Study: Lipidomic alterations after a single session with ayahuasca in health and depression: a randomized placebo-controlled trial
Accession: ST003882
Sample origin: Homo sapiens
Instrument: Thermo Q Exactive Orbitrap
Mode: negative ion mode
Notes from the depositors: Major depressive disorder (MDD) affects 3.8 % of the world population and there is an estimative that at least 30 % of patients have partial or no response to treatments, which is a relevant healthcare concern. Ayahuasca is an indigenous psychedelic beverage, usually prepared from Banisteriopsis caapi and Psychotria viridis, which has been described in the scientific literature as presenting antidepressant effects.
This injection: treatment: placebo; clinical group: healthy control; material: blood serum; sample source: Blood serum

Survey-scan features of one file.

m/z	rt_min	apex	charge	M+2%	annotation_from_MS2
348.9025	0.14	1.4e6	1	-
252.9147	0.14	8.6e5	-	-
426.8794	0.14	7.1e5	1	19
133.0142	0.15	1.1e6	-	-	C4H5O5-
216.8536	0.15	8.5e5	-	-
194.9058	0.16	4.3e7	-	-
134.8946	0.16	1.4e7	-	-
195.9057	0.16	7.4e6	1	2
192.9113	0.16	2.0e6	-	-
196.9033	0.16	1.6e6	-	-
135.8947	0.16	1.5e6	-	-
274.8803	0.16	9.1e5	-	-
116.9285	0.17	1.0e7	-	-
272.8832	0.17	9.3e6	-	-
136.8916	0.17	4.1e6	-	-
117.9287	0.17	1.2e6	-	-
132.9002	0.17	6.7e5	-	-
147.0298	0.19	7.4e5	-	-	C5H7O5-
350.8603	0.20	1.9e6	1	-
273.8831	0.20	1.8e6	-	-
442.8664	0.29	2.3e6	1	62
288.9152	0.29	7.1e5	-	-
348.8753	0.33	1.1e6	-	-
424.8560	0.34	6.9e5	-	-
414.8708	0.36	5.9e5	1	-
137.0275	0.39	6.5e5	-	-
346.8785	0.40	2.6e6	-	-
412.8738	0.40	1.3e6	-	-
328.9588	0.40	1.2e6	1	43
448.8459	0.40	7.8e5	-	-
520.8436	0.40	5.9e5	-	-
141.0169	0.42	9.9e6	-	-
235.9534	0.43	3.6e6	-	-
314.9293	0.43	1.6e6	1	-
313.9308	0.44	8.6e6	-	-
391.9081	0.44	3.4e6	1	18
469.8852	0.44	9.9e5	1	-
315.9272	0.44	9.8e5	-	-
295.9201	0.48	6.9e5	-	-
373.8975	0.49	7.6e5	-	-
508.8124	0.50	1.1e6	1	-
380.0324	0.60	9.3e5	1	15
355.9777	0.60	8.8e5	-	-
374.8945	0.60	7.9e5	-	-
468.2815	0.61	2.0e6	1	7
617.7368	0.66	9.0e5	2	-
224.0618	0.68	1.3e6	2	-
238.0774	0.68	8.0e5	2	-
167.9317	0.69	3.4e6	-	-
146.9659	0.70	1.6e7	-	-
254.9610	0.70	1.4e6	-	-
169.9288	0.70	1.1e6	-	-
286.9119	0.72	1.2e7	-	-
288.9088	0.72	4.9e6	-	-
287.9113	0.72	1.7e6	-	-
289.9084	0.72	6.6e5	-	-
208.9345	0.74	4.4e7	-	-
210.9315	0.74	1.8e7	-	-
209.9341	0.74	4.4e6	1	34
252.9787	0.74	1.2e6	-	-
212.9283	0.74	1.1e6	-	-
134.8946	0.75	1.8e7	-	-
188.9862	0.75	1.2e7	1	4	C6H5O5S-
172.9912	0.75	8.0e6	1	4
139.0070	0.75	6.1e6	1	4	C3H7O4S-
136.8916	0.75	5.9e6	-	-
250.9815	0.75	3.1e6	-	-
135.8947	0.75	2.0e6	1	35
280.9740	0.75	1.7e6	-	-
212.0022	0.75	1.7e6	1	-
126.9050	0.75	1.6e6	-	-
254.8820	0.75	1.1e6	-	-
252.8840	0.75	1.1e6	-	-
130.9572	0.75	1.0e6	-	-
132.9002	0.75	8.8e5	-	-
181.0003	0.75	8.4e5	-	-
191.0197	0.75	7.8e5	-	-
169.8339	0.75	7.1e5	-	-
167.8366	0.75	6.6e5	-	-
167.0209	0.76	1.0e8	1	1
187.0070	0.76	9.4e6	1	4	C7H7O4S-
441.2627	0.76	3.3e6	1	40
353.0135	0.76	3.1e6	1	40
203.0019	0.76	2.8e6	1	-	C7H7O5S-
132.8678	0.76	2.8e6	-	-
154.9187	0.76	2.3e6	-	-
245.0487	0.76	2.1e6	1	10
255.0874	0.76	1.8e6	1	-
213.0225	0.76	1.7e6	1	-
307.0823	0.76	1.6e6	1	-
168.0183	0.76	1.5e6	-	-
174.9373	0.76	1.5e6	-	-
188.0352	0.76	1.1e6	-	-
507.2232	0.76	1.1e6	1	-
234.8592	0.76	1.0e6	-	-
259.0281	0.76	8.4e5	-	-
136.8631	0.76	8.2e5	-	-
201.1132	0.76	8.2e5	-	-
165.0054	0.76	7.9e5	-	-
156.9157	0.76	7.6e5	-	-
282.9710	0.76	7.2e5	-	-
160.8419	0.76	6.9e5	-	-
152.8836	0.76	6.5e5	-	-
437.1449	0.76	6.5e5	-	-
239.0923	0.77	3.5e6	1	-	C12H15O5-
124.9914	0.77	3.0e6	-	-
178.0509	0.77	3.0e6	1	-
229.0539	0.77	8.9e5	-	-
245.1028	0.77	6.4e5	-	-
145.0506	0.77	6.1e5	-	-
236.8561	0.77	5.9e5	-	-
131.0349	0.77	5.9e5	-	-
162.8390	0.77	5.9e5	-	-
367.1582	0.78	5.1e6	1	4
128.0353	0.78	4.7e6	-	-	C5H6NO3-
116.9725	0.78	2.4e6	-	-
369.1739	0.78	1.4e6	1	8
182.0319	0.78	1.1e6	-	-
129.0557	0.78	8.8e5	-	-
397.2051	0.78	8.3e5	1	-
268.8009	0.78	7.7e5	-	-
118.9695	0.78	7.3e5	-	-
315.1449	0.78	6.2e5	-	-
286.9119	0.79	1.5e7	-	-
232.9245	0.79	1.1e7	-	-
288.9089	0.79	6.4e6	-	-
287.9114	0.79	2.3e6	-	-
233.9241	0.79	1.4e6	-	-
268.9014	0.79	1.4e6	-	-
234.9214	0.79	9.5e5	-	-
334.8965	0.79	9.4e5	-	-
368.8975	0.79	9.2e5	1	37
289.9084	0.79	8.7e5	-	-
364.8890	0.81	3.5e6	1	51
313.9309	0.81	3.5e6	-	-
346.8784	0.81	1.5e6	-	-
370.8685	0.81	1.4e6	1	16
391.9082	0.81	1.4e6	-	-
328.9588	0.81	1.0e6	1	-
442.8664	0.81	9.4e5	-	-
348.8752	0.81	7.6e5	-	-
200.9451	0.81	5.9e5	-	-
119.9470	0.83	2.7e6	-	-
121.9441	0.83	9.3e5	-	-
169.9287	0.84	1.1e6	-	-
387.0260	0.85	5.8e5	1	-
167.9316	0.87	3.9e6	-	-
293.1759	0.89	5.1e6	1	-
171.0274	0.89	1.5e6	1	-
174.0019	0.89	1.0e6	-	-
269.0879	0.94	1.4e6	1	-	C9H17O9-
215.0328	0.95	3.4e7	1	32
179.0560	0.95	1.1e7	1	1
242.0516	0.95	8.0e6	1	2
161.0455	0.95	2.2e6	1	-
223.0822	0.95	1.6e6	1	-	C8H15O7-
239.0771	0.95	1.6e6	1	-
113.0244	0.95	1.4e6	-	-
119.0350	0.95	1.3e6	-	-
143.0348	0.95	1.1e6	-	-
101.0244	0.95	9.1e5	-	-	C4H5O3-
124.0073	0.96	1.4e6	-	-
199.0378	0.96	7.3e5	-	-
421.1867	1.03	6.7e5	1	-
435.2022	1.04	1.8e7	1	4	C23H31O8-
411.1578	1.04	4.0e6	1	30
438.1767	1.04	2.6e6	1	4
180.0666	1.05	1.6e6	-	-
297.1343	1.05	6.4e5	1	-	C15H21O6-
477.2128	1.08	4.8e6	1	5
311.1685	1.08	1.3e6	1	-
453.1684	1.08	6.5e5	1	35
203.0826	1.11	2.7e6	1	-	C11H11N2O2-
793.3808	1.12	8.3e5	1	15
198.0747	1.14	5.9e5	-	-
130.0873	1.15	5.4e6	1	-
164.0716	1.15	2.2e6	1	-
116.0717	1.15	1.6e6	1	-	C5H10NO2-
212.0904	1.15	1.1e6	1	-
114.0561	1.19	8.7e5	-	-
219.1057	1.20	6.1e5	-	-
179.0713	1.22	4.1e6	1	-
145.0618	1.22	2.3e6	1	-	C5H9N2O3-
325.1841	1.22	1.3e6	1	-
230.0393	1.23	8.0e5	1	-
445.1867	1.23	6.5e5	1	-
719.3440	1.26	9.0e5	1	17
314.9281	1.27	1.3e6	-	-
339.1996	1.37	9.5e5	1	-
156.9907	1.39	5.1e6	1	8
473.2178	1.39	1.7e6	1	-
448.1741	1.54	4.8e6	1	5
445.1995	1.54	2.8e6	1	4
421.1551	1.54	2.5e6	1	30
293.1246	1.57	6.0e5	-	-
233.1033	1.58	1.9e6	1	9
232.9789	1.69	1.4e6	-	-
468.2815	1.69	1.2e6	-	-
292.8915	1.82	1.8e6	-	-
310.9020	1.82	1.8e6	-	-
391.9081	1.82	6.5e5	-	-
292.9459	1.82	5.9e5	-	-
169.9288	1.84	1.6e6	-	-
209.9689	1.84	7.6e5	-	-
146.9659	1.85	2.9e7	-	-
167.9317	1.85	4.5e6	-	-
358.9458	1.90	1.8e6	-	-
336.9640	1.90	1.6e6	1	10
116.9725	1.90	1.2e6	-	-
463.0121	1.90	7.5e5	-	-
141.0169	1.91	3.3e8	1	1
305.0229	1.91	6.6e7	1	1
387.0260	1.91	5.1e7	1	2
223.0199	1.91	4.0e7	1	1
469.0290	1.91	2.5e7	1	3
142.0201	1.91	1.5e7	1	-
551.0322	1.91	1.2e7	1	4
127.0013	1.91	9.9e6	1	-
633.0352	1.91	5.7e6	1	-
373.0103	1.91	5.4e6	1	-
291.0074	1.91	4.7e6	1	-
455.0134	1.91	3.2e6	1	-
715.0385	1.91	2.3e6	1	-
345.0153	1.91	2.1e6	1	-
143.9912	1.91	2.0e6	-	-
537.0164	1.91	2.0e6	1	-
209.0042	1.91	1.8e6	-	-
440.9489	1.91	1.6e6	1	7
427.0183	1.91	1.3e6	1	-
522.9519	1.91	1.2e6	1	-
362.9817	1.91	1.2e6	-	-
418.9669	1.91	1.1e6	1	-
402.9999	1.91	1.1e6	-	-
276.9429	1.91	1.1e6	-	-
604.9551	1.91	1.0e6	1	-
619.0195	1.91	1.0e6	1	-
127.9965	1.91	9.3e5	-	-
418.9127	1.91	8.8e5	1	9
280.9787	1.91	7.8e5	-	-
500.9158	1.91	7.7e5	1	-
263.0125	1.91	7.5e5	-	-
444.9847	1.91	7.4e5	-	-
509.0213	1.91	7.3e5	-	-
701.0228	1.91	7.2e5	-	-
485.0031	1.91	7.1e5	-	-
500.9699	1.91	6.4e5	1	-
574.9932	1.91	6.1e5	-	-
797.0419	1.91	5.9e5	-	-
254.9610	1.92	3.2e6	-	-
381.0090	1.92	1.1e6	1	-
320.9968	1.92	8.8e5	-	-
181.0093	1.92	6.1e5	-	-
396.9305	1.95	8.8e5	-	-
336.9096	1.96	6.7e5	-	-
146.9659	1.98	2.8e7	-	-
119.9470	2.00	1.5e6	-	-
277.2172	2.06	1.2e6	1	-
227.2016	2.14	3.3e6	1	-	C14H27O2-
327.2328	2.21	1.2e6	1	-
156.9907	2.29	5.3e6	1	8
253.2173	2.43	1.6e6	1	-
374.8944	2.59	8.4e5	-	-
303.2329	2.60	2.0e6	1	-
234.9214	2.60	7.4e5	-	-
205.1597	2.75	6.2e5	1	-
310.9020	2.81	2.4e6	-	-
232.9245	2.87	7.6e6	-	-
233.9241	2.87	1.1e6	-	-
167.9317	2.88	5.0e6	-	-
370.8685	2.88	1.1e6	1	-
361.2359	2.88	7.2e5	1	-
279.2329	2.91	1.4e7	1	2
292.9459	2.95	8.2e5	-	-
292.8915	2.99	2.5e6	-	-
154.9473	3.09	7.1e6	-	-
301.1659	3.15	6.8e6	1	5
361.1871	3.15	6.8e6	1	6
209.9690	3.25	7.4e5	-	-
167.9317	3.29	5.2e6	-	-
169.9287	3.29	1.7e6	-	-
313.9309	3.38	3.4e6	-	-
208.9346	3.38	2.2e6	-	-
220.9958	3.43	1.6e6	-	-
270.9260	3.43	6.6e5	-	-
201.0255	3.46	2.7e7	1	14
283.0286	3.46	2.7e6	1	-
235.9535	3.46	1.3e6	-	-
238.9894	3.46	6.8e5	-	-
237.9924	3.46	6.3e5	-	-
236.9922	3.47	4.2e6	-	-
374.9920	3.47	3.5e6	-	-
359.0146	3.47	2.4e6	1	-
254.9486	3.47	2.3e6	-	-
187.0098	3.47	1.1e6	1	14
456.9952	3.47	9.8e5	-	-
219.0069	3.47	8.9e5	-	-
286.9119	3.48	2.6e6	-	-
352.9289	3.48	6.5e5	-	-
288.9090	3.54	1.2e6	-	-
364.8890	3.66	7.3e5	-	-
210.9317	3.69	8.9e5	-	-
391.9081	3.71	1.2e6	-	-
361.2595	3.82	1.4e6	1	-	C19H37O6-
255.2329	3.88	2.6e7	1	1
337.2360	3.88	1.0e6	1	-
351.2207	3.88	9.7e5	1	-
377.2363	4.35	8.2e5	1	-
281.2485	4.36	2.2e7	1	2
363.2516	4.37	8.1e5	1	-
167.9316	4.72	5.0e6	-	-
269.2486	4.86	1.1e6	1	-
578.3460	5.15	6.1e5	1	-
375.1846	5.17	1.2e6	1	10
602.3463	5.18	1.1e6	1	8
695.3118	5.22	2.1e6	1	11
389.2909	5.23	5.0e6	1	3
389.3087	5.34	2.5e6	-	-
519.2787	5.41	1.2e6	-	-
389.2909	5.45	1.8e8	1	3
365.2462	5.45	2.2e7	1	32
441.2628	5.45	1.4e7	1	37
112.9856	5.45	1.5e6	-	-
353.0136	5.45	8.7e5	1	47
317.0369	5.45	8.2e5	1	21
375.2752	5.46	4.2e6	1	3
452.2944	5.46	7.4e5	-	-
380.0326	5.46	6.3e5	1	-
489.2474	5.47	9.8e5	-	-
578.3462	5.60	5.2e6	1	-
391.9081	5.75	6.2e5	-	-
365.2669	5.76	9.2e5	1	-
283.2642	5.77	2.6e7	1	2
379.2520	5.77	1.1e6	1	-
313.9309	6.12	1.9e6	-	-
554.3462	6.39	1.3e6	1	8
209.9690	6.57	6.5e5	-	-
167.9317	6.75	5.0e6	-	-
636.3493	7.03	7.2e5	1	-
554.3461	7.05	1.1e7	1	5
417.3221	7.10	2.9e6	1	4	C23H45O6-
169.9288	7.22	1.7e6	-	-
146.9659	7.28	2.5e7	-	-
580.3619	7.28	2.2e6	1	7
618.2986	7.47	6.6e5	1	20
417.3222	7.49	1.1e8	1	4
393.2778	7.49	1.4e7	1	30
441.2629	7.49	1.3e7	1	35
403.3065	7.49	3.2e6	1	-
112.9856	7.49	1.8e6	-	-
519.2788	7.49	1.5e6	1	-
353.0137	7.49	6.9e5	-	-
540.3211	7.49	6.7e5	1	12
420.2968	7.49	6.2e5	1	-
112.9856	7.84	1.1e6	-	-
546.2589	8.03	2.7e6	-	-
547.2612	8.07	9.7e5	-	-
311.2955	8.08	6.7e5	-	-
520.2412	8.08	5.8e5	-	-
521.2371	8.09	6.9e5	-	-
683.5942	8.14	1.4e6	-	-
844.6079	8.14	1.1e6	-	-	PC 36:2, C44H84NO8P [M+CH3COO]-
686.5687	8.14	7.0e5	-	-
519.2398	8.20	1.6e6	-	-
470.2798	8.29	3.0e6	-	-
761.5812	8.29	1.1e6	1	17
279.2329	8.33	7.0e5	-	-
443.2472	8.45	5.3e6	1	10
503.2136	8.45	1.0e6	1	-
506.2432	8.45	6.8e5	-	-
479.2242	8.47	1.1e6	1	56
471.2815	8.56	7.3e5	-	-
141.0169	8.57	5.3e7	-	-
547.3128	8.57	8.8e5	-	-
662.5281	8.59	6.2e5	-	-
459.3279	8.61	6.5e5	1	-
445.3534	8.66	3.3e6	1	-
365.2664	8.67	8.4e5	-	-
465.3074	8.73	3.3e8	1	6
441.2631	8.73	3.5e7	1	35
389.3093	8.73	1.2e7	1	-
519.2789	8.73	5.2e6	1	10
124.9914	8.73	2.5e6	-	-
489.2473	8.73	2.3e6	1	43
661.5257	8.73	1.5e6	-	-
396.3478	8.73	1.4e6	1	-
531.2850	8.73	7.6e5	1	-
670.2973	8.73	7.5e5	-	-
445.2578	8.73	6.8e5	1	-
466.2825	8.73	6.5e5	-	-
465.0362	8.73	5.9e5	-	-
468.2817	8.74	4.7e7	1	-
451.2920	8.74	2.0e7	-	-
493.3385	8.74	6.0e6	1	4
591.2798	8.74	5.2e6	1	50
406.2889	8.74	2.5e6	-	-
689.5579	8.74	2.2e6	-	-
543.2294	8.74	8.6e5	-	-
615.2716	8.74	5.9e5	-	-
639.2643	8.75	8.4e5	1	-
112.9856	8.78	2.9e6	-	-
